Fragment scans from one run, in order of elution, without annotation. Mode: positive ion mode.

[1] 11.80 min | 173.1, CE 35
155.1; 100.0
131.3; 76.6
130.3; 62.3
156.2; 57.9
132.2; 47.0
145.3; 45.2
150.2; 42.6
127.3; 40.0
59.4; 31.7
117.3; 27.9
164.1; 18.3
143.3; 16.3
159.3; 13.3
99.4; 13.1
113.1; 13.0
129.1; 12.8
152.4; 10.6
158.3; 10.6

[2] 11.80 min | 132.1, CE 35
86.3; 100.0

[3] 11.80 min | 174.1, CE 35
153.1; 100.0
164.6; 22.3
161.9; 21.9
156.2; 9.7
151.8; 5.9
132.2; 4.9
114.2; 4.7
165.4; 3.9
128.2; 3.8
157.2; 3.6
150.8; 3.1

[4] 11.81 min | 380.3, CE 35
311.9; 100.0
249.2; 16.2

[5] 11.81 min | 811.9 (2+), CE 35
737.3; 100.0
680.8; 50.4
736.7; 42.8
788.9; 33.8
680.2; 31.6
738.1; 27.2
1166.5; 20.5
723.1; 18.1
666.6; 14.8
681.4; 10.6
794.6; 10.4
1165.6; 9.4
793.7; 8.6
1067.5; 8.6
1164.6; 8.4
1222.5; 8.0
1223.5; 8.0
1066.5; 7.1

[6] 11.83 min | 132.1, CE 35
86.3; 100.0

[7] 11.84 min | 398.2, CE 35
132.3; 100.0
338.0; 4.4

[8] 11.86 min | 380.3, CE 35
311.9; 100.0
249.2; 19.4

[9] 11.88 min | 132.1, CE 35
86.3; 100.0

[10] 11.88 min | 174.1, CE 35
153.1; 100.0
164.9; 60.4
161.9; 51.8
132.2; 43.9
156.2; 40.6
128.2; 34.3
150.9; 31.1
114.3; 29.2
157.2; 25.6
115.3; 23.5
146.4; 11.6
144.1; 9.9
151.7; 8.8
97.3; 7.1
131.1; 6.9
141.8; 6.0
116.4; 5.3
126.1; 5.0

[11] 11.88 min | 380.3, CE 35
312.0; 100.0
249.1; 22.4

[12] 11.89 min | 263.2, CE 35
245.1; 100.0
132.2; 91.1
254.3; 21.8
217.2; 20.7
196.2; 15.6
235.3; 13.5
207.2; 10.1
219.1; 9.7
110.2; 7.3
182.2; 7.2
226.7; 6.2
148.3; 6.2
246.0; 5.8
189.2; 5.3
201.2; 5.3
248.0; 4.7
163.4; 4.7
149.2; 4.3

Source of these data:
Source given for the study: Spinacia oleracea
MS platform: LTQ-FT (Thermo Fisher Scientific)
Sample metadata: cultivar: Nihon; organism: Spinacia oleracea; tissue: leaf
Project: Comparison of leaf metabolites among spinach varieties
